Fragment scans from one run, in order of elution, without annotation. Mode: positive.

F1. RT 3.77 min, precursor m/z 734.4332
734.4265 999
616.1754 595
674.2169 188
635.3226 108
635.3420 86
184.0707 84
674.3794 73
327.0771 60
100.1162 44
579.2591 32

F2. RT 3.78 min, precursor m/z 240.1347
240.1355 999
127.0864 757
85.0409 298
195.1226 84
198.1214 82
198.0962 79
164.0737 66
180.9809 58
156.0851 51
181.1019 46

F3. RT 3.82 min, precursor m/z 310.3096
310.3113 999
293.1763 197
293.2041 29
209.1025 29
225.1930 25
237.1168 23
227.1026 21
266.1841 18
226.1583 17
101.0607 15

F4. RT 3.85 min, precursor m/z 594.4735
594.4690 999
559.4748 445
279.2318 368
541.4633 207
577.4897 194
100.1118 182
577.3843 78
523.4484 75
577.4693 69
577.2555 65

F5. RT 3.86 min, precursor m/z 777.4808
777.4805 999
219.1748 469
648.3300 438
524.2797 214
704.3892 202
592.2604 106
179.1055 99
468.2140 98
630.3190 74
742.4430 57

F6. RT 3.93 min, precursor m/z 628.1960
371.1011 999
355.0692 772
628.1936 697
445.1178 299
266.9996 196
341.0169 180
223.0627 177
429.0841 156
281.0504 152
297.0799 87

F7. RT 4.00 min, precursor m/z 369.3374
324.3240 999
270.1402 386
85.0682 352
197.1275 302
282.1781 258
267.2753 167
324.3595 147
211.1370 119
59.0630 118
157.0916 102

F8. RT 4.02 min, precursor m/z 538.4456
538.4407 999
100.1134 491
503.4447 431
281.0469 322
283.0477 202
397.3531 191
371.2544 185
521.5253 165
478.3269 158
439.3356 151

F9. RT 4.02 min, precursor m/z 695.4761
580.5425 999
695.4679 424
219.1735 261
489.1807 173
678.5103 150
433.1304 137
59.0613 107
637.3965 83
269.0923 68
184.0735 67

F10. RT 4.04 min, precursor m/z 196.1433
113.9511 999
154.9773 971
196.1441 364
154.0959 281
112.0509 235
69.9624 169
179.1008 123
71.9413 85
73.0365 79
154.0654 51

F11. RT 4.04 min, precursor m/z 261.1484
98.9750 999
201.0572 332
160.0385 318
140.0019 315
141.0060 257
99.9776 236
201.0235 221
159.0289 164
159.0000 131
220.0547 116

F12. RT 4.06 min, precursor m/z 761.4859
761.4844 999
219.1746 939
744.4587 102
179.1073 47
688.3954 44

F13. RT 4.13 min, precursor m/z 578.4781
578.4785 999
479.3702 886
561.4850 462
419.3517 186
543.4754 151
461.3634 132
100.1123 60
525.4655 54
321.2433 40
391.3179 40

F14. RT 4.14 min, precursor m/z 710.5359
710.5342 999
611.4259 118
665.3419 51
625.4179 43
100.1138 41
119.0840 36
441.1979 25
531.2626 24
693.3575 21
307.1165 17

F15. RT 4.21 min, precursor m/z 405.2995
405.2993 999
149.0235 573
71.0883 267
261.1505 154
363.2281 107
85.1040 98
238.9211 97
241.0231 96
279.1570 91
275.1627 88

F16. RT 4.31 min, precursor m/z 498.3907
399.2487 999
100.1129 397
372.9737 375
299.1637 351
438.2880 68
199.0699 64
344.9347 62
385.0099 62
463.1077 59
316.9063 42

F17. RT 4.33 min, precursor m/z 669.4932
669.4891 999
610.4193 255
486.4279 156
464.4441 7
667.3568 7
570.3492 5
146.9830 5

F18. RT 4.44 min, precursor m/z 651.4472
416.2559 999
219.1742 884
198.0862 843
184.0716 516
261.1122 476
634.4058 295
413.2775 116
591.2390 92
100.1146 86
634.3662 72

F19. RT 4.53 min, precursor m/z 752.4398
752.4375 999
653.3350 856
132.1379 267
447.1656 135
653.3883 28
692.3247 26
132.1148 21

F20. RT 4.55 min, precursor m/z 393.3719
149.0218 999
150.0262 981
151.0282 576
393.3718 567
109.1011 266
167.0355 138
169.0335 89
291.1561 81
168.0322 64
71.0896 64

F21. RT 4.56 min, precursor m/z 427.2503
427.2505 999
179.0013 203
164.9838 152
247.0613 114
329.1378 84
397.0343 39
100.1099 38
261.0803 34
383.0185 28
185.1147 15

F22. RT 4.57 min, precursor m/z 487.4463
469.3518 999
59.0635 848
88.1153 550
431.1454 383
427.2494 374
97.0783 363
469.3748 300
133.0674 213
100.1169 138
59.0735 106

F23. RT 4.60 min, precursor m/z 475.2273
419.1658 999
475.2248 669
418.1659 292
363.1078 96
147.0203 93
363.1784 48
362.1013 47
417.1674 47
149.0257 31
231.0074 30

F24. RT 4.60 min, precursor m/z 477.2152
417.1586 999
335.1779 493
361.0970 330
279.1145 249
271.2052 154
223.0521 131
305.0347 127
215.1435 85
477.2151 47
243.1741 34

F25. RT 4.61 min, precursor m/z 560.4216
560.4135 999
88.1131 176
473.3161 154
361.1832 59
417.2616 25
542.4620 19
417.1707 17
100.1171 12
88.0745 8

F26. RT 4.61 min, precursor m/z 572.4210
572.4243 999
473.3205 188
100.1113 101
417.2532 97
473.2309 91
361.1847 76
417.1486 60
361.1924 55
335.1763 45
417.1644 26

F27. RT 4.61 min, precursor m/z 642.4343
625.3222 999
569.2556 137
513.1955 130
512.1926 105
625.4124 85
642.4362 68
505.3576 57
568.2614 54
385.2935 41
456.1366 39

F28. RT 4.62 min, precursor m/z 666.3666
621.3111 999
666.3677 812
509.1855 128
565.2485 94
433.1538 30
453.1218 30
335.1774 26

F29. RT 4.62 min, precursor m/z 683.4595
623.3159 999
511.1901 197
622.3105 178
567.2511 164
510.1866 127
566.2505 58
621.3066 44
454.1257 36
509.1842 35
455.1306 32

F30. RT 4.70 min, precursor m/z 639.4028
622.3105 999
566.2484 358
510.1865 258
509.1833 165
565.2466 102
454.1252 100
336.1806 100
335.1772 81
453.1214 76
279.1145 67

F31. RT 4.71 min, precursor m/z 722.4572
621.3101 999
102.1291 286
100.1136 174
623.3146 140
509.1836 76
101.1163 73
565.2490 56
622.3146 46
720.1122 23
433.1530 20

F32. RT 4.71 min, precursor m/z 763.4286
763.4294 999
703.2988 892
143.1541 767
143.1181 708
621.3117 170
722.2556 169
643.2916 93
721.2977 74
184.0735 58
481.3329 37

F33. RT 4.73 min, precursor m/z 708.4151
88.1133 999
621.3094 616
88.0766 250
706.1441 80
509.1848 66
565.2480 58

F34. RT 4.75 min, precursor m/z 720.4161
720.4119 999
621.3091 232
100.1133 200
83.0872 21
718.1142 21
509.1845 15
184.0733 14
565.2462 13
55.0578 7

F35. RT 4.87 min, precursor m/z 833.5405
833.5462 999
816.5160 373
219.1740 227
598.3492 142
760.4567 128
542.2855 78
704.3876 71
580.3419 41
770.5153 40
486.2199 29

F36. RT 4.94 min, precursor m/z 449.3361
449.3389 999
59.0634 807
350.3448 259
100.1151 35
408.3638 30
366.1859 29
320.1860 27

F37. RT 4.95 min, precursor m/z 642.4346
625.4132 999
642.4432 475
505.3582 110
105.0720 102
519.3340 67
385.2917 52
119.0891 37
501.3342 33
601.4506 28
625.3335 22

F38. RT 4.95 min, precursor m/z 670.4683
670.4741 999
625.4163 336
653.4786 135
519.3635 72
385.2937 56
505.3529 54
105.0723 46
652.5238 29
119.0885 24
653.4409 15

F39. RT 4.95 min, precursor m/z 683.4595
683.4686 999
623.3193 271
264.2696 54
511.1946 52
666.3398 49
59.0625 40
510.1848 34
622.2933 32
610.2835 31
567.2727 30

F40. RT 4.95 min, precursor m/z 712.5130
712.5078 999
88.1106 102
652.3093 70
88.0783 48
653.4832 47
385.2874 36
625.4276 34
612.5083 34

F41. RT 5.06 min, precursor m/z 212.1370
212.1393 999
128.0455 997
195.1240 800
84.0796 424
127.0865 383
170.0589 287
170.0839 287
170.1265 287
170.0930 259
89.0641 166

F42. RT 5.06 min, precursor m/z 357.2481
357.2493 999
348.2455 431
162.9469 343
236.2378 124
264.2686 97
222.0231 64
118.9200 49
79.0561 33
133.0676 32
298.1703 32

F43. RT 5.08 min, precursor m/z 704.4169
704.4200 999
100.1135 110
605.3184 77
184.0757 22
605.2920 21
185.0795 9
83.0885 9
605.4304 9
184.0654 8

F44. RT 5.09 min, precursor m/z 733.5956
675.5439 999
184.0736 285
733.5953 166

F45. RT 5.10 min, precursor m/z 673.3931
184.0775 999
574.3936 506
519.9768 210
574.4161 74
100.1191 62
100.1102 46

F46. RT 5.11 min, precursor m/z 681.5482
681.5496 999
622.4785 253
621.3150 136
498.4852 131
565.2426 25
509.1820 25
468.4707 17
474.4632 16
59.0641 11
639.3391 10

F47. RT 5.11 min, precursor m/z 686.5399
675.5471 999
184.0725 435
638.4481 417
514.4539 185
492.4747 57
684.3259 48
676.5254 38
474.4663 36
673.3968 24

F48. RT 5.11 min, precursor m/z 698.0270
638.4517 999
514.4576 716
639.4549 335
515.4611 184
698.0251 142
474.4602 31
492.4767 31
146.9804 27
695.3110 26

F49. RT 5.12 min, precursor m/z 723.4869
723.4852 999
664.4654 796
697.5355 628
514.4679 493
184.0749 429
638.4627 303
540.4818 278
102.1299 244
694.5027 142
100.1144 138

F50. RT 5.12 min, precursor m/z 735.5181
677.5472 999
184.0738 293
676.5479 195
697.5239 119
705.5085 97
638.4489 86
185.0768 78
676.4668 62
552.4787 44
617.1801 42

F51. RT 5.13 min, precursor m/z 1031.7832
1031.7814 999
694.5305 60
697.5145 35
624.3289 26
697.5324 18
664.9774 18
714.5158 9

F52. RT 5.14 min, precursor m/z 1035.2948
697.5244 999
1035.2953 871
698.5270 524
638.4419 131
514.4756 124
639.4594 50

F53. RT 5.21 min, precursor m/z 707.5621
707.5682 999
648.4941 236
524.5023 137
494.4901 18
518.4982 14
500.4879 14
184.0744 12
705.3134 10
678.0081 6
280.2602 6

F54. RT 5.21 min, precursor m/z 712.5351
701.5569 999
712.5322 735
184.0726 417
664.4678 351
540.4745 219
500.4836 35
518.4897 26
701.4882 25

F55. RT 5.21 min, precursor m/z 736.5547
678.5161 999
736.5544 359
184.0736 190
595.4742 43
701.5593 32
724.5177 29
719.5287 22

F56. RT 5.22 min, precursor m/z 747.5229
184.0729 999
688.4822 687
564.4895 589
727.1815 458
726.8522 344
721.0458 285
745.1238 232
220.1806 126
703.5490 113
503.3181 95

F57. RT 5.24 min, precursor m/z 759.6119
701.5580 999
184.0731 270
759.6096 186

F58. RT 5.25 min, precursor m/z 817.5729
219.1742 999
564.3437 893
782.5095 424
688.3922 395
632.3304 298
346.1768 246
744.4578 206
217.1583 193
260.1647 79
163.1109 28

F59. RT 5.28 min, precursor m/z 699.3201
640.4704 999
682.3821 743
640.4457 617
119.0842 333
654.4523 312
697.5151 215
120.0913 45

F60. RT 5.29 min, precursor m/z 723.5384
723.5399 999
664.4678 320
540.4751 200
624.3579 8
146.9820 7

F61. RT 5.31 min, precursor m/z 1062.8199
723.5422 999
1062.8177 979
701.5577 770
724.5439 289
184.0731 170
699.5395 108
664.4805 89
700.5394 86
665.4765 53
540.4864 49

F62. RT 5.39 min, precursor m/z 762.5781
704.5209 999
762.5739 518
184.0724 157
723.5410 20

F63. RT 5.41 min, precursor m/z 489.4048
489.4099 999
59.0622 155
100.1091 28
431.3685 23
99.0914 6

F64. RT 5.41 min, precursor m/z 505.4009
505.3985 999
59.0636 578
470.3774 175
470.3515 87
118.0435 18
117.0351 17
422.2492 17

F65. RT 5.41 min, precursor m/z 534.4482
534.4434 999
88.0761 251
88.1138 225
397.0456 92
517.3413 44
439.1406 30
352.1933 27
411.0999 10

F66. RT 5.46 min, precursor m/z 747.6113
689.5579 999
184.0733 289
747.6074 250

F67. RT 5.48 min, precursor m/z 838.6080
780.5527 999
838.6010 242
184.0732 110

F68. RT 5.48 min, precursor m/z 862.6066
804.5493 999
862.6032 195
184.0727 103

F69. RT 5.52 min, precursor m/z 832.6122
774.5622 999
184.0733 303
687.4848 142
647.4495 124
731.5396 58
750.5613 52
563.3591 47
676.4525 35
647.5025 24
730.5403 23

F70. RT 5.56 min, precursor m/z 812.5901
754.5345 999
184.0729 140
627.5247 50
752.5153 26

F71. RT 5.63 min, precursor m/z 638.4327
621.3127 999
638.4288 263
509.1819 198
565.2472 165
88.1131 57
335.1747 43
453.1180 42
279.1156 31
223.0519 25

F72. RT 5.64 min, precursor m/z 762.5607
762.5577 999
621.4879 174
184.0727 151
704.5286 23
704.5833 19
335.2603 12
502.3289 7
703.4930 6
703.5765 6
573.4765 6

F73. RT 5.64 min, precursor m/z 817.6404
730.5356 999
184.0724 311
759.5614 309
219.1745 255
744.4614 236
526.2874 97
576.2751 89
688.4069 79
217.1580 78
782.4905 47

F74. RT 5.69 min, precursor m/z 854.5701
854.5640 999
577.5189 241
184.0734 111
837.5460 31
794.4994 14
795.4875 6
600.2963 6

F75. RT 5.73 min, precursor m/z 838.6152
780.5535 999
838.6061 241
184.0735 111

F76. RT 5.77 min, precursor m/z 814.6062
756.5530 999
814.6035 200
184.0727 124

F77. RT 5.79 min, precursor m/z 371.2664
371.2651 999
362.2556 375
162.9472 328
264.2704 184
222.0175 99
118.9205 70
239.1404 40
129.0526 29
124.9980 23
111.0438 22

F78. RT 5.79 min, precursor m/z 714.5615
703.5762 999
666.4814 424
184.0734 371
542.4934 231
573.4903 183
704.5773 76
685.5579 24
502.5005 23
520.5069 23

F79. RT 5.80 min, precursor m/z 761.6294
703.5763 999
184.0740 243
761.6230 193

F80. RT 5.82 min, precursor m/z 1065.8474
703.5771 999
725.5576 662
1065.8483 470
184.0735 158
666.4893 116
542.4974 50

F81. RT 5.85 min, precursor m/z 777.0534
756.5542 999
184.0731 856
725.5557 638
777.0486 225
666.4869 191
769.4754 139
645.4744 86
768.5560 78
703.5712 76
542.4918 76

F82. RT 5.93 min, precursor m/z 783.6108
184.0730 999
185.0759 412
781.0696 116
125.0002 67
86.0979 28
521.3409 27

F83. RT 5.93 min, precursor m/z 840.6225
782.5684 999
840.6138 240
184.0732 122

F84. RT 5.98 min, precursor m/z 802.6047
744.5540 999
219.1742 397
743.4628 347
619.4710 329
184.0727 277
220.1777 167
785.5301 70
729.5879 22
597.4929 22

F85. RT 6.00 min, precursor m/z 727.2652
668.4969 999
544.5070 497
586.5002 159
725.5594 114
543.4968 71
184.0743 54
522.5264 39
666.4957 25

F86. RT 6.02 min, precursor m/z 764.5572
764.5477 999
623.5044 450
184.0729 149
706.5427 42
706.5919 32
339.2906 19
337.2752 17
579.5372 12

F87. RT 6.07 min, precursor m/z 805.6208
805.6193 999
184.0722 314
782.5679 34
622.4852 28
746.4811 27
787.6088 14
732.5449 10
621.4718 9
745.4817 7

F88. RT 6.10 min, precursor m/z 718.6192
184.0735 999
185.0768 322
700.5842 80
125.0006 46
716.3018 31

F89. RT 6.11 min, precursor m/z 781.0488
781.0518 999
184.0731 325
732.5565 134
754.5336 123
755.5396 117
733.5589 103
550.3289 65
478.3320 43
696.4675 41
623.4980 40

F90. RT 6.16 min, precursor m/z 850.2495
850.2584 999
184.0724 366
371.0990 350
355.0710 333
445.1196 321
815.2092 183
341.0100 134
503.1108 109
429.0836 107
185.0761 97

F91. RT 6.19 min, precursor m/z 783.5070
184.0728 999
185.0757 392
781.0709 97
125.0003 74
86.0979 31
497.3428 25

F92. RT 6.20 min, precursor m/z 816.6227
758.5684 999
816.6165 231
184.0730 142

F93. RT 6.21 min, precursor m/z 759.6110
184.0722 999
185.0746 364
757.1487 172
124.9996 111
184.9602 61
86.0977 47
497.3413 47
184.8552 37
576.5047 27
496.3380 27

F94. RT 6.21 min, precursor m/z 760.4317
184.0728 999
185.0757 502
186.0775 252
758.1462 84
125.0001 61
86.0976 26

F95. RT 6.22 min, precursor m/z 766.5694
766.5610 999
625.5095 443
758.5681 214
184.0729 158
581.5391 131
624.5050 57
623.5026 28
580.5328 24
579.5331 21

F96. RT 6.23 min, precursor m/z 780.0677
759.5725 999
758.5663 638
721.4752 604
184.0724 532
760.5739 502
597.4852 477
185.0772 62
575.4965 62
575.5151 44
146.9805 39

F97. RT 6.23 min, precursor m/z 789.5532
789.5466 999
604.5416 177
502.3249 79
478.3318 65
184.0712 57
661.4270 54
772.5513 46
526.3269 38
758.5519 28
579.5411 26

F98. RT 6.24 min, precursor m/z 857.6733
758.5692 999
184.0733 101

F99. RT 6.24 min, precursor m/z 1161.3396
758.5712 999
1161.3464 718
782.5634 695
780.5499 676
805.5566 500
781.5503 448
759.5657 382
804.5610 241
806.5630 203
184.0731 159

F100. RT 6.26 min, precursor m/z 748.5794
748.5751 999
184.0728 160
361.2741 130
607.5059 96
388.2604 81
484.2844 14
185.0772 13
387.2899 10
730.5242 9
203.1804 9

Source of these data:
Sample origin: Homo sapiens
Material: plasma
Method: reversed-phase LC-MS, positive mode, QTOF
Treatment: peak exercise
Clinical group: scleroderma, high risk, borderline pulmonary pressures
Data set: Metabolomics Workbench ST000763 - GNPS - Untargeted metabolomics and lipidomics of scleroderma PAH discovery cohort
